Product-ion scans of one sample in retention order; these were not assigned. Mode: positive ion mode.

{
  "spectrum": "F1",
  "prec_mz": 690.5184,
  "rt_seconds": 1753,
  "MZ": [357.151, 335.170, 481.355, 688.511, 355.210, 305.240, 101.061, 399.243, 358.131, 115.077, 539.395, 291.220, 687.456, 316.111, 673.469, 147.071, 381.243, 538.396],
  "h": [100, 52, 44, 29, 27, 25, 23, 20, 19, 19, 18, 17, 17, 16, 16, 13, 12, 12]
}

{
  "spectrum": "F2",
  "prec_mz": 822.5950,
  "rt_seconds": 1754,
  "MZ": [822.586, 291.230, 613.419, 423.308, 805.560, 806.560, 614.429, 292.230, 131.064, 424.309, 121.061, 299.183, 357.145, 615.430, 407.292, 119.075, 469.283, 332.275],
  "h": [100, 18, 16, 16, 11, 10, 10, 9, 7, 7, 6, 5, 5, 5, 5, 4, 4, 4]
}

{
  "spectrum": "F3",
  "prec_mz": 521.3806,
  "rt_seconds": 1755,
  "MZ": [288.083, 270.072, 330.139, 344.076, 374.110, 357.145, 503.295, 404.137, 327.197, 300.090, 329.285, 133.084, 519.340, 136.057, 265.160, 289.085, 331.137, 111.113],
  "h": [100, 67, 17, 17, 17, 16, 15, 15, 14, 13, 13, 11, 8, 8, 8, 8, 8, 7]
}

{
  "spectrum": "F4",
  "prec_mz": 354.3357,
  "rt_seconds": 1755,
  "MZ": [301.281, 111.073, 95.082, 309.306, 115.069, 97.095, 319.246, 291.303, 337.307, 261.220, 310.348, 264.233, 125.128, 303.260, 324.278, 139.024, 109.098, 336.170],
  "h": [100, 94, 83, 72, 68, 60, 51, 49, 48, 46, 40, 37, 37, 37, 37, 34, 31, 31]
}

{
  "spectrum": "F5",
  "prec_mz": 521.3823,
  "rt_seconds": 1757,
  "MZ": [288.087, 270.073, 133.089, 330.131, 329.303, 353.214, 309.188, 519.331, 459.278, 285.276, 344.062, 386.127, 283.180, 117.085, 357.143, 504.317, 446.179, 301.077],
  "h": [100, 60, 38, 28, 27, 26, 23, 23, 22, 20, 18, 17, 13, 13, 13, 12, 12, 11]
}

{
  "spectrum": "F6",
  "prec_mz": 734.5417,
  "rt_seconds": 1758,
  "MZ": [734.536, 525.379, 717.515, 732.823, 732.529, 291.233, 399.240, 583.413, 718.523, 584.420, 526.378, 261.215, 719.515, 133.082, 121.056, 135.076, 317.239, 305.250],
  "h": [100, 14, 10, 9, 9, 9, 8, 7, 7, 6, 4, 4, 3, 3, 3, 3, 3, 3]
}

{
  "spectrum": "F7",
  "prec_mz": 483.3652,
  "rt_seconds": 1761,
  "MZ": [481.552, 480.542, 335.254, 291.227, 105.067, 469.353, 107.050, 343.206, 283.182, 91.051, 267.164, 121.062, 481.382, 429.331, 411.314, 133.088, 466.344, 287.234],
  "h": [100, 88, 47, 45, 34, 25, 25, 24, 21, 19, 18, 17, 16, 13, 12, 12, 11, 11]
}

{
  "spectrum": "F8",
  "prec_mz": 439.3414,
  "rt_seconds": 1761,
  "MZ": [291.234, 437.311, 357.144, 299.188, 305.246, 105.076, 358.141, 107.052, 421.320, 121.074, 324.070, 364.300, 126.028, 117.084, 283.154, 265.174, 135.142, 133.079],
  "h": [100, 88, 86, 29, 22, 21, 18, 15, 13, 10, 10, 9, 8, 8, 7, 7, 7, 6]
}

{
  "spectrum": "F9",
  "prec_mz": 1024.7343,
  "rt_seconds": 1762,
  "MZ": [1024.737, 357.140, 149.147, 510.352, 133.078, 715.566, 828.525, 632.450, 273.186, 888.469, 338.217, 395.274, 426.982, 496.367, 691.291, 712.486, 857.551, 310.295],
  "h": [100, 25, 10, 10, 9, 9, 9, 9, 8, 8, 8, 8, 8, 8, 8, 8, 8, 7]
}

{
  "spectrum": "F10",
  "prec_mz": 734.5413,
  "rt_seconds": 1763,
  "MZ": [734.538, 717.510, 525.377, 583.417, 291.230, 718.507, 443.268, 399.235, 584.417, 261.222, 121.063, 732.840, 601.424, 526.380, 732.525, 349.265, 305.245, 400.243],
  "h": [100, 19, 13, 12, 9, 8, 5, 5, 4, 4, 3, 3, 3, 3, 3, 2, 2, 2]
}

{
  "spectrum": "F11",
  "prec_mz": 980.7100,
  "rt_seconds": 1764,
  "MZ": [980.703, 133.083, 283.257, 357.153, 964.671, 963.630, 399.182, 358.149, 665.769, 380.227, 398.158, 481.815, 308.730, 692.187, 105.068, 400.383, 410.289, 388.280],
  "h": [100, 23, 18, 13, 12, 11, 11, 10, 10, 10, 9, 9, 9, 8, 8, 8, 8, 7]
}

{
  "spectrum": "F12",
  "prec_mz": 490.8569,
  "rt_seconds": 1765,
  "MZ": [357.136, 489.338, 398.169, 438.354, 281.172, 488.471, 131.074, 406.386, 102.069, 231.078, 373.229, 424.309, 457.306, 119.084, 97.002, 285.845, 402.277, 93.067],
  "h": [100, 43, 19, 18, 17, 15, 12, 11, 10, 10, 10, 10, 10, 9, 9, 9, 9, 9]
}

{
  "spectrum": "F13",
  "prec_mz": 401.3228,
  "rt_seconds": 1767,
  "MZ": [277.214, 295.223, 399.336, 105.067, 365.321, 278.232, 347.308, 111.009, 129.026, 359.243, 383.328, 275.194, 97.069, 299.147, 93.067, 366.300, 147.117, 95.076],
  "h": [100, 95, 37, 24, 17, 14, 14, 13, 13, 13, 13, 13, 10, 10, 10, 10, 10, 9]
}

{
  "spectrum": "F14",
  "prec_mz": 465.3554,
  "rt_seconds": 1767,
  "MZ": [465.351, 463.313, 291.236, 396.115, 431.347, 404.298, 315.195, 449.357, 411.301, 250.829, 447.085, 281.160, 100.069, 357.153, 353.193, 428.294, 430.342, 105.060],
  "h": [100, 10, 4, 4, 3, 3, 3, 3, 3, 3, 3, 3, 3, 3, 2, 2, 2, 2]
}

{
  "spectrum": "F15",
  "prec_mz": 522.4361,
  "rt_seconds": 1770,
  "MZ": [288.083, 270.074, 520.176, 145.121, 300.081, 404.134, 344.072, 289.088, 330.133, 374.131, 387.127, 312.115, 386.135, 146.120, 483.354, 290.096, 176.092, 325.184],
  "h": [100, 61, 52, 38, 21, 21, 18, 11, 11, 11, 7, 6, 6, 6, 6, 5, 4, 4]
}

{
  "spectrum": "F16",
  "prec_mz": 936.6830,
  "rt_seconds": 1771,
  "MZ": [691.309, 692.295, 921.675, 830.623, 920.630, 292.059, 525.350, 320.272, 746.523, 331.301, 444.007, 405.288, 367.289, 651.154, 121.055, 366.308, 284.260, 631.482],
  "h": [100, 96, 95, 67, 63, 61, 58, 57, 57, 55, 55, 50, 47, 47, 46, 46, 45, 45]
}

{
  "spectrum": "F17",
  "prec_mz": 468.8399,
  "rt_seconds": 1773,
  "MZ": [467.331, 466.514, 357.146, 351.308, 281.154, 466.281, 451.315, 110.062, 419.073, 466.029, 433.307, 436.401, 450.305, 130.159, 452.315, 131.081, 305.224, 261.169],
  "h": [100, 92, 92, 70, 68, 61, 58, 54, 48, 46, 44, 41, 41, 40, 40, 40, 39, 38]
}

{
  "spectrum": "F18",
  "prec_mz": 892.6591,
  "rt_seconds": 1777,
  "MZ": [876.630, 877.604, 517.141, 423.299, 460.269, 283.252, 647.390, 97.086, 395.159, 258.014, 486.279, 113.067, 481.270, 674.483, 327.209, 473.350, 485.323, 752.194],
  "h": [100, 50, 47, 45, 36, 35, 34, 34, 34, 32, 31, 30, 30, 30, 29, 29, 29, 29]
}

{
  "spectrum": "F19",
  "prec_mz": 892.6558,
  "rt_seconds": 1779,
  "MZ": [133.087, 876.637, 877.610, 335.280, 397.373, 582.442, 316.118, 329.305, 422.441, 879.672, 272.103, 662.525, 681.420, 852.338, 878.613, 310.192, 377.809, 477.349],
  "h": [100, 84, 84, 81, 79, 69, 67, 67, 67, 66, 63, 60, 60, 60, 58, 55, 55, 55]
}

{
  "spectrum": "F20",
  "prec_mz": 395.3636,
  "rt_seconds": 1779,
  "MZ": [395.361, 105.073, 357.140, 123.113, 103.051, 111.112, 393.303, 107.084, 147.112, 109.110, 289.280, 295.217, 329.314, 121.093, 287.275, 143.083, 133.101, 283.216],
  "h": [100, 13, 12, 6, 5, 5, 5, 5, 5, 5, 5, 4, 4, 4, 4, 4, 4, 3]
}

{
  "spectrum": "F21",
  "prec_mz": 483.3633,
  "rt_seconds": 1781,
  "MZ": [481.547, 480.555, 291.229, 105.065, 121.061, 481.314, 283.175, 292.229, 335.263, 343.200, 439.320, 135.082, 107.043, 385.371, 117.118, 469.337, 319.285, 289.225],
  "h": [100, 49, 45, 31, 25, 22, 18, 16, 15, 15, 13, 13, 12, 10, 9, 9, 8, 8]
}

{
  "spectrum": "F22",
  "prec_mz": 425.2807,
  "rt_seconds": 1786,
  "MZ": [425.285, 423.309, 365.179],
  "h": [100, 13, 1]
}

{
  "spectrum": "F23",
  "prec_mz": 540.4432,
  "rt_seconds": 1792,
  "MZ": [327.199, 538.589, 335.256, 527.387, 305.246, 291.233, 292.059, 401.246, 311.180, 91.051, 121.059, 287.232, 328.203, 540.446, 105.068, 538.385, 325.197, 426.118],
  "h": [100, 59, 47, 41, 38, 36, 34, 23, 21, 21, 16, 15, 14, 14, 12, 12, 12, 12]
}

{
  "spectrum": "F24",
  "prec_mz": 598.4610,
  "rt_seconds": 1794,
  "MZ": [311.183, 585.435, 305.238, 345.273, 451.339, 103.035, 385.208, 285.278, 329.298, 469.346, 582.418, 581.413, 105.068, 273.237, 293.170, 509.357, 595.417, 287.234],
  "h": [100, 58, 43, 30, 29, 25, 18, 14, 13, 13, 12, 11, 10, 10, 10, 9, 9, 9]
}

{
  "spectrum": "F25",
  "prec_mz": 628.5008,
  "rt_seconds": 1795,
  "MZ": [415.251, 628.497, 416.253, 355.208, 615.453, 283.263, 481.352, 357.150, 371.232, 489.297, 133.082, 277.202, 358.203, 626.562, 291.248, 284.260, 335.256, 611.476],
  "h": [100, 51, 27, 20, 18, 17, 17, 13, 13, 10, 9, 7, 7, 7, 6, 6, 5, 5]
}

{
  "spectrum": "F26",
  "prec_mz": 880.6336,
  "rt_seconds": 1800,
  "MZ": [449.301, 553.376, 347.244, 134.103, 673.485, 611.355, 438.310, 318.117, 864.753, 865.604, 838.587, 880.636, 105.066, 121.070, 351.298, 413.389, 152.172, 577.331],
  "h": [100, 95, 73, 71, 69, 63, 60, 55, 52, 52, 48, 48, 47, 47, 47, 47, 46, 45]
}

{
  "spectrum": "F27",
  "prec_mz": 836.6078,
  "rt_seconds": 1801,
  "MZ": [836.611, 291.242, 121.053, 306.255, 437.299, 704.489, 289.233, 348.300, 423.309, 261.216, 627.470, 262.226, 131.062, 97.097, 355.207, 147.084, 450.276, 277.174],
  "h": [100, 21, 20, 20, 19, 17, 16, 15, 15, 14, 14, 13, 13, 12, 12, 12, 12, 12]
}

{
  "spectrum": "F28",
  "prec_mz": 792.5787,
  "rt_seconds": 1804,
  "MZ": [792.574, 291.222, 775.554, 776.557, 583.413, 305.245, 526.372, 784.064, 461.315, 543.381, 349.268, 584.423, 338.094, 94.075, 485.345, 556.895, 641.452, 463.256],
  "h": [100, 15, 14, 14, 9, 8, 7, 7, 7, 6, 6, 6, 6, 5, 5, 5, 5, 5]
}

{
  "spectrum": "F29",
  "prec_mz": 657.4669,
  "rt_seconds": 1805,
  "MZ": [316.115, 654.438, 397.281, 459.264, 115.076, 498.409, 291.224, 622.492, 121.085, 309.187, 337.313, 454.294, 105.076, 336.753, 655.426, 389.768, 642.459, 371.824],
  "h": [100, 67, 52, 46, 40, 37, 30, 29, 28, 28, 27, 26, 26, 26, 23, 22, 21, 20]
}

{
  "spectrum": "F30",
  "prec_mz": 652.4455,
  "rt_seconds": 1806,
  "MZ": [652.445, 565.332, 566.333, 650.509, 387.237, 649.491, 307.260, 271.152, 299.186, 309.284, 338.113, 579.362, 439.350, 633.458, 485.331, 431.257, 121.096, 403.240],
  "h": [100, 11, 4, 4, 4, 4, 4, 3, 3, 2, 2, 2, 2, 2, 2, 1, 1, 1]
}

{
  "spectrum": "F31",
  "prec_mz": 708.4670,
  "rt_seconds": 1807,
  "MZ": [708.467, 706.505, 705.479, 91.047, 291.230, 335.259, 565.511, 115.080, 269.213, 373.120, 307.250, 574.415, 691.424, 389.258, 705.757, 95.076, 163.068, 566.533],
  "h": [100, 13, 8, 5, 5, 4, 4, 3, 3, 3, 3, 3, 3, 3, 3, 3, 3, 2]
}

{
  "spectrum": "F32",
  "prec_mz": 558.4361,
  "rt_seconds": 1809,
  "MZ": [541.406, 349.268, 305.242, 291.228, 555.545, 556.562, 542.410, 267.159, 261.217, 350.274, 325.203, 465.349, 133.087, 407.311, 268.163, 306.243, 301.259, 121.064],
  "h": [100, 66, 65, 37, 29, 24, 24, 23, 22, 22, 21, 18, 17, 14, 14, 14, 13, 13]
}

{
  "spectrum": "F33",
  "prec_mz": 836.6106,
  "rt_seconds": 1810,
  "MZ": [628.444, 570.415, 335.253, 820.574, 569.394, 261.222, 571.411, 426.330, 147.081, 670.447, 443.271, 819.597, 121.069, 283.734, 135.086, 123.110, 349.177, 291.227],
  "h": [100, 73, 65, 59, 45, 38, 37, 36, 33, 32, 31, 31, 30, 30, 29, 28, 28, 27]
}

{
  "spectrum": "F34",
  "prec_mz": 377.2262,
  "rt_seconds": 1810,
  "MZ": [156.137, 299.224, 375.260, 105.029, 113.090, 281.026, 323.272, 109.130, 291.226, 287.122, 98.056, 343.275, 358.267, 272.871, 350.240, 357.738, 360.303, 374.764],
  "h": [100, 92, 37, 34, 18, 18, 18, 17, 16, 14, 14, 13, 12, 12, 11, 10, 9, 9]
}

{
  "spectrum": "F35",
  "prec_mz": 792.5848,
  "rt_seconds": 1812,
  "MZ": [792.581, 776.570, 775.551, 291.233, 583.407, 399.249, 584.427, 305.241, 525.366, 423.315, 261.216, 349.264, 526.377, 306.235, 121.054, 436.188, 462.355, 284.175],
  "h": [100, 10, 9, 9, 8, 7, 5, 5, 4, 4, 4, 3, 3, 3, 3, 3, 3, 2]
}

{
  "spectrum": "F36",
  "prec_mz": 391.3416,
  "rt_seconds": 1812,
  "MZ": [389.266, 318.142, 73.977, 270.244, 251.047, 292.068, 314.392, 316.280, 375.206, 207.058, 329.154, 87.039, 269.256, 298.266, 347.238, 378.339, 149.022, 370.941],
  "h": [100, 71, 63, 63, 62, 58, 58, 56, 55, 53, 51, 49, 49, 49, 49, 48, 45, 45]
}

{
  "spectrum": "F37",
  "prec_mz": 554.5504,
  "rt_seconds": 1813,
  "MZ": [554.546, 355.067, 371.099, 356.068, 299.062, 357.064, 373.095, 372.100, 285.005, 297.088, 300.055, 283.025, 311.292, 281.050, 268.980, 270.276, 305.247, 298.082],
  "h": [100, 55, 43, 23, 20, 14, 12, 11, 10, 8, 7, 7, 6, 6, 4, 4, 4, 4]
}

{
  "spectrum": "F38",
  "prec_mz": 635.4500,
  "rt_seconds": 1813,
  "MZ": [633.457, 291.221, 635.454, 617.413, 133.084, 619.518, 117.091, 423.311, 481.340, 395.333, 283.171, 309.280, 335.254, 616.426, 597.415, 283.264, 355.205, 482.385],
  "h": [100, 53, 48, 41, 32, 29, 28, 28, 27, 27, 25, 24, 23, 22, 22, 21, 20, 20]
}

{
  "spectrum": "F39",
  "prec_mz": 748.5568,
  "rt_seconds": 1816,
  "MZ": [748.551, 731.522, 615.416, 537.486, 539.401, 746.532, 305.245, 481.340, 732.539, 540.393, 261.216, 538.480, 746.840, 121.059, 331.256, 95.082, 114.088, 91.048],
  "h": [100, 26, 24, 15, 14, 13, 8, 8, 8, 6, 6, 4, 4, 4, 4, 3, 3, 3]
}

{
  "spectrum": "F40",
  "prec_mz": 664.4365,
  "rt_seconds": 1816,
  "MZ": [664.440, 523.469, 524.478, 295.150, 163.076, 662.485, 291.219, 283.263, 335.162, 91.051, 525.470, 381.343, 292.242, 661.463, 317.200, 367.237, 268.265, 335.242],
  "h": [100, 51, 28, 6, 5, 5, 4, 4, 4, 4, 3, 3, 3, 3, 3, 3, 3, 2]
}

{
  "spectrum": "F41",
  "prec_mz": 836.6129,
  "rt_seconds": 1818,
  "MZ": [570.405, 569.392, 820.586, 291.230, 443.266, 91.050, 628.450, 423.304, 571.406, 121.063, 444.272, 819.562, 292.236, 627.453, 821.583, 357.755, 297.163, 317.236],
  "h": [100, 70, 59, 55, 39, 34, 33, 28, 27, 27, 25, 22, 22, 22, 19, 17, 16, 16]
}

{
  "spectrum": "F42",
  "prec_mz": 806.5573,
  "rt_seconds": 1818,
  "MZ": [806.564, 129.087, 423.316, 291.309, 309.273, 357.139, 316.247, 407.227, 149.084, 313.293, 421.224, 709.538, 125.005, 706.454, 411.284, 409.337, 535.552, 130.093],
  "h": [100, 55, 11, 8, 7, 7, 7, 6, 6, 6, 6, 6, 6, 6, 5, 5, 5, 5]
}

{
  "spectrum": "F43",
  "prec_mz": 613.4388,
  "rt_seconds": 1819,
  "MZ": [355.067, 356.068, 357.071, 611.567, 415.260, 373.094, 610.576, 285.007, 611.171, 299.057, 286.008, 95.082, 300.063, 358.061, 371.101, 133.082, 419.983, 115.071],
  "h": [100, 82, 59, 42, 31, 21, 21, 21, 19, 15, 14, 13, 13, 12, 12, 11, 11, 11]
}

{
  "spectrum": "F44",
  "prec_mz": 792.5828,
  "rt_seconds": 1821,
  "MZ": [792.579, 525.377, 583.411, 584.419, 776.552, 526.382, 399.235, 775.546, 291.231, 641.456, 292.233, 777.551, 121.064, 349.266, 262.223, 147.081, 527.381, 305.249],
  "h": [100, 17, 11, 11, 8, 8, 7, 7, 7, 5, 4, 3, 3, 3, 3, 3, 2, 2]
}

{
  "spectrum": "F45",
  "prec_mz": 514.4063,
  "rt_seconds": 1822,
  "MZ": [305.248, 306.252, 497.383, 363.287, 315.182, 281.170, 441.321, 119.077, 275.248, 498.393, 327.196, 101.066, 107.076, 512.503, 141.121, 261.218, 105.066, 111.100],
  "h": [100, 15, 15, 7, 6, 5, 5, 4, 3, 3, 3, 3, 3, 3, 3, 2, 2, 2]
}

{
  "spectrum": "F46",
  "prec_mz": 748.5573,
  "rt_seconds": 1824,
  "MZ": [748.552, 539.390, 731.520, 481.348, 537.487, 540.393, 732.520, 399.231, 746.570, 538.493, 355.214, 335.256, 291.229, 107.079, 305.261, 482.352, 733.522, 598.421],
  "h": [100, 15, 13, 12, 11, 9, 8, 6, 6, 6, 6, 5, 4, 3, 3, 3, 3, 3]
}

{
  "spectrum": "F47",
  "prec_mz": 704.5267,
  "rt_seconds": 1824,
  "MZ": [704.521, 405.344, 687.503, 702.611, 495.369, 355.213, 115.085, 701.610, 496.374, 688.499, 311.176, 424.351, 261.213, 406.344, 423.360, 437.326, 305.251, 349.271],
  "h": [100, 22, 17, 16, 15, 13, 12, 11, 9, 9, 7, 7, 6, 6, 6, 6, 5, 5]
}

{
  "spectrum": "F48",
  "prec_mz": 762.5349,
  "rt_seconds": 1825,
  "MZ": [762.532, 760.859, 129.089, 760.566, 291.227, 130.089, 759.594, 357.155, 745.509, 537.487, 706.512, 619.374, 746.515, 270.034, 335.255, 115.081, 743.548, 411.322],
  "h": [100, 24, 18, 8, 3, 3, 2, 2, 2, 2, 2, 2, 2, 1, 1, 1, 1, 1]
}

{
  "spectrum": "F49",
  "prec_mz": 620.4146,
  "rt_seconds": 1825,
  "MZ": [620.415, 291.224, 91.050, 618.451, 309.288, 119.078, 163.072, 505.311, 98.054, 295.157, 335.260, 477.247, 109.099, 92.052, 455.337, 586.343, 339.175, 617.433],
  "h": [100, 17, 13, 12, 9, 8, 6, 5, 5, 5, 5, 5, 4, 4, 4, 4, 4, 4]
}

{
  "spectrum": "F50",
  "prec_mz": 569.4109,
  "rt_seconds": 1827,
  "MZ": [371.222, 357.135, 369.231, 109.101, 566.432, 566.611, 115.071, 567.436, 107.076, 555.413, 535.406, 291.216, 353.211, 309.189, 95.084, 327.204, 567.614, 133.090],
  "h": [100, 59, 56, 55, 54, 52, 48, 47, 42, 42, 41, 38, 36, 35, 34, 33, 33, 31]
}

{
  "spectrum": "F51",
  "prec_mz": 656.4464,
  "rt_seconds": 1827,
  "MZ": [316.123, 459.284, 485.344, 267.187, 270.032, 654.427, 313.311, 309.192, 397.239, 311.177, 317.705, 266.157, 639.502, 653.435, 409.326, 623.493, 109.096, 125.130],
  "h": [100, 81, 69, 49, 44, 42, 41, 36, 32, 31, 31, 30, 30, 29, 29, 28, 27, 26]
}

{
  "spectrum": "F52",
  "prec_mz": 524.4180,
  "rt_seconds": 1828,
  "MZ": [522.586, 327.206, 521.586, 524.415, 115.074, 522.191, 273.239, 521.427, 107.093, 335.256, 325.176, 301.095, 274.244, 317.268, 331.281, 505.321, 392.351, 459.300],
  "h": [100, 29, 22, 19, 12, 11, 10, 8, 7, 7, 7, 6, 6, 5, 5, 5, 5, 5]
}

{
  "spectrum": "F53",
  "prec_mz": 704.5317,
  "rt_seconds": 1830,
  "MZ": [704.523, 495.363, 405.343, 355.209, 687.509, 688.499, 349.270, 115.086, 311.181, 261.216, 437.325, 702.594, 269.173, 406.353, 337.194, 423.359, 496.366, 701.614],
  "h": [100, 24, 15, 15, 15, 14, 11, 10, 8, 8, 8, 8, 7, 7, 7, 5, 5, 4]
}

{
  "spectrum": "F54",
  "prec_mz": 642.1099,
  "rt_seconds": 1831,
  "MZ": [311.185, 629.456, 437.321, 291.229, 640.571, 495.367, 355.212, 369.224, 121.060, 349.274, 117.093, 133.088, 313.298, 91.046, 335.258, 357.330, 331.264, 283.254],
  "h": [100, 58, 50, 37, 33, 29, 25, 17, 14, 14, 12, 10, 10, 10, 9, 9, 9, 8]
}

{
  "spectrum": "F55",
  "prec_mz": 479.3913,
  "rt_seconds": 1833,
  "MZ": [443.345, 477.327, 308.281, 121.097, 439.122, 445.333, 460.452, 414.327, 401.319, 425.331, 295.226, 104.055, 284.184, 332.281, 97.005, 299.219, 331.232, 336.162],
  "h": [100, 86, 43, 42, 36, 35, 30, 29, 28, 28, 27, 27, 26, 26, 25, 24, 24, 23]
}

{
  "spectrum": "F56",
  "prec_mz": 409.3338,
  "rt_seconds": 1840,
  "MZ": [391.339, 392.343, 133.084, 285.278, 107.070, 195.124, 347.311, 303.293, 286.280, 89.053],
  "h": [100, 21, 17, 7, 4, 3, 2, 2, 2, 2]
}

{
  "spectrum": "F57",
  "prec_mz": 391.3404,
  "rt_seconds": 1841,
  "MZ": [133.077, 111.037, 89.056, 275.232, 375.302, 319.286, 91.050, 149.032, 318.147, 389.228, 101.069, 377.311, 327.223, 260.749, 283.178, 347.325, 388.950, 349.237],
  "h": [100, 98, 85, 81, 81, 79, 72, 66, 66, 66, 64, 64, 62, 60, 60, 60, 60, 55]
}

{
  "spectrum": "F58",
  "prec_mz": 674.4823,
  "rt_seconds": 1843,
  "MZ": [674.479, 129.089, 291.230, 672.503, 657.453, 335.253, 270.025, 130.097, 671.488, 121.060, 107.076, 535.452, 307.266, 494.412, 115.068, 367.238, 459.286, 138.085],
  "h": [100, 29, 4, 4, 3, 2, 2, 2, 2, 2, 2, 1, 1, 1, 1, 1, 1, 1]
}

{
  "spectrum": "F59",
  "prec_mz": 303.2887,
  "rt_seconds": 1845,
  "MZ": [287.216, 107.069, 91.063, 113.055, 286.981, 286.226, 282.025, 301.689],
  "h": [100, 77, 60, 54, 34, 31, 29, 21]
}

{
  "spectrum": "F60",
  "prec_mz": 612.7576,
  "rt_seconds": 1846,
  "MZ": [355.068, 356.069, 357.068, 611.187, 299.062, 599.446, 415.249, 353.218, 281.048, 610.578, 283.035, 300.057, 358.061, 402.960, 610.199, 371.099, 285.006, 373.095],
  "h": [100, 63, 28, 18, 17, 14, 12, 11, 11, 11, 11, 10, 9, 9, 9, 8, 8, 8]
}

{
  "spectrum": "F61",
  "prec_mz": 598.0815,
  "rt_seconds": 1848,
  "MZ": [133.089, 291.221, 357.335, 313.307, 585.432, 335.256, 309.184, 311.194, 283.258, 117.086, 325.203, 441.272, 415.244, 314.311, 265.164, 397.247, 353.215, 267.173],
  "h": [100, 94, 91, 90, 86, 84, 82, 67, 55, 52, 48, 47, 46, 46, 43, 39, 39, 36]
}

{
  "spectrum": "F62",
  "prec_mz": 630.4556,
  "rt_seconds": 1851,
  "MZ": [630.452, 129.091, 291.229, 335.246, 415.242, 115.076, 628.506, 613.426, 336.268, 488.287, 341.277, 317.243, 309.349, 279.210, 130.034, 135.080, 354.275, 615.439],
  "h": [100, 38, 4, 4, 3, 2, 2, 2, 2, 2, 1, 1, 1, 1, 1, 1, 1, 1]
}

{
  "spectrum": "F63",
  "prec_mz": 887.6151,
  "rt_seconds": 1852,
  "MZ": [362.182, 133.086, 873.669, 309.266, 400.372, 455.311, 459.263, 520.174, 328.157, 350.782, 117.089, 482.357, 123.045, 271.234, 875.510, 98.110, 307.342, 293.225],
  "h": [100, 72, 50, 45, 39, 38, 38, 36, 35, 33, 32, 32, 32, 31, 31, 30, 29, 28]
}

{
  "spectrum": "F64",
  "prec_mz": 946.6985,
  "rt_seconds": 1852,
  "MZ": [701.619, 702.598, 158.121, 117.083, 297.166, 703.662, 317.099, 534.935, 399.325, 409.330, 256.235, 332.263, 339.222, 133.096, 111.046, 292.228, 645.458, 931.664],
  "h": [100, 66, 53, 34, 34, 33, 33, 32, 31, 31, 30, 30, 29, 29, 28, 28, 27, 27]
}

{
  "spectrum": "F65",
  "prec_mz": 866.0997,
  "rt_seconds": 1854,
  "MZ": [302.101, 340.217, 409.319, 133.088, 411.284, 322.224, 292.203, 421.256, 297.283, 800.428, 475.338, 635.452, 371.232, 475.124, 529.304, 192.781, 261.226, 545.428],
  "h": [100, 82, 81, 78, 74, 71, 70, 67, 64, 64, 62, 62, 60, 58, 58, 56, 56, 56]
}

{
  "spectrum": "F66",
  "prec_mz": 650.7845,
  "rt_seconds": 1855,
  "MZ": [309.272, 130.040, 95.077, 133.088, 310.272, 339.325, 648.498, 635.454, 376.786, 647.454, 383.354, 307.270, 327.196, 353.213, 283.165, 437.230, 496.346, 494.104],
  "h": [100, 54, 48, 45, 45, 43, 43, 40, 39, 38, 36, 35, 33, 31, 29, 28, 28, 25]
}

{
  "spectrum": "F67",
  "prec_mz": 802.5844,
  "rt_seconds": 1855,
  "MZ": [283.258, 802.585, 284.261, 480.239, 383.307, 786.556, 491.479, 109.095, 576.465, 308.697, 295.219, 787.593, 785.599, 309.192, 337.241, 632.458, 583.316, 691.420],
  "h": [100, 74, 44, 15, 12, 12, 11, 9, 9, 9, 8, 8, 8, 7, 7, 7, 7, 7]
}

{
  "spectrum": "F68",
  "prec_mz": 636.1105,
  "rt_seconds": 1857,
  "MZ": [397.239, 634.420, 633.488, 383.353, 130.039, 339.318, 133.082, 353.212, 309.199, 547.338, 377.300, 265.161, 415.266, 295.691, 95.078, 111.109, 134.085, 309.269],
  "h": [100, 96, 68, 64, 64, 64, 57, 45, 41, 39, 38, 36, 36, 36, 34, 32, 32, 28]
}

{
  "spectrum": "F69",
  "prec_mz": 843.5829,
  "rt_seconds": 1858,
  "MZ": [133.080, 811.580, 843.574, 835.545, 836.066, 117.085, 793.568, 313.307, 835.096, 113.059, 342.783, 314.300, 330.712, 357.340, 679.406, 263.224, 113.108, 371.220],
  "h": [100, 78, 74, 68, 63, 48, 48, 47, 47, 46, 44, 42, 33, 33, 32, 31, 31, 29]
}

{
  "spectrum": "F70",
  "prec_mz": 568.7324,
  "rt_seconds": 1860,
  "MZ": [566.614, 371.222, 313.301, 133.086, 265.161, 309.185, 327.214, 397.236, 357.341, 113.057, 285.219, 282.188, 311.204, 283.180, 353.211, 177.114, 566.761, 415.247],
  "h": [100, 58, 53, 38, 36, 23, 23, 22, 17, 16, 13, 13, 13, 12, 12, 12, 12, 11]
}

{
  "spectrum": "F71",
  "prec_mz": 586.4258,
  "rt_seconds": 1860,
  "MZ": [586.428, 129.090, 291.232, 335.249, 371.220, 584.587, 130.096, 133.086, 569.416, 571.404, 105.067, 407.342, 135.078, 355.233, 308.296, 283.168, 271.139, 139.039],
  "h": [100, 70, 9, 8, 6, 5, 4, 4, 4, 3, 3, 2, 2, 2, 2, 2, 2, 2]
}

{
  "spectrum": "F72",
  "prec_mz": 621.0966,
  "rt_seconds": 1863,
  "MZ": [133.086, 339.327, 383.346, 111.116, 309.188, 619.495, 619.406, 353.216, 309.273, 397.240, 117.086, 485.287, 415.257, 618.511, 283.168, 95.078, 295.290, 265.162],
  "h": [100, 96, 69, 68, 66, 65, 62, 62, 57, 52, 51, 50, 49, 47, 45, 44, 43, 42]
}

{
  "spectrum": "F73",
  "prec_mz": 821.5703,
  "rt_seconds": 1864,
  "MZ": [821.570, 133.085, 423.305, 813.565, 385.811, 313.313, 357.341, 353.215, 117.088, 314.311, 814.041, 437.332, 341.801, 375.193, 105.066, 815.065, 296.193, 463.390],
  "h": [100, 53, 36, 27, 24, 23, 22, 21, 20, 19, 15, 15, 15, 14, 14, 13, 13, 13]
}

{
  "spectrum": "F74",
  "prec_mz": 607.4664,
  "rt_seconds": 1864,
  "MZ": [355.068, 117.089, 283.256, 309.271, 291.224, 465.337, 349.253, 299.064, 367.279, 415.033, 339.320, 356.072, 489.043, 89.058, 466.346, 605.412, 407.310, 598.452],
  "h": [100, 36, 36, 36, 25, 25, 25, 21, 20, 19, 18, 16, 15, 14, 14, 14, 12, 12]
}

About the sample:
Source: Bacteria (unidentified marine isolate)
Mass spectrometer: micrOTOF-Q II
Run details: material: bacterial culture extract; extract: ethyl acetate; method: C18 reverse phase, ESI positive, micrOTOF-Q II; insecticidal activity class: C; medium: A1 liquid medium
Title: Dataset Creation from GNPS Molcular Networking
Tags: Marine, Bacteria
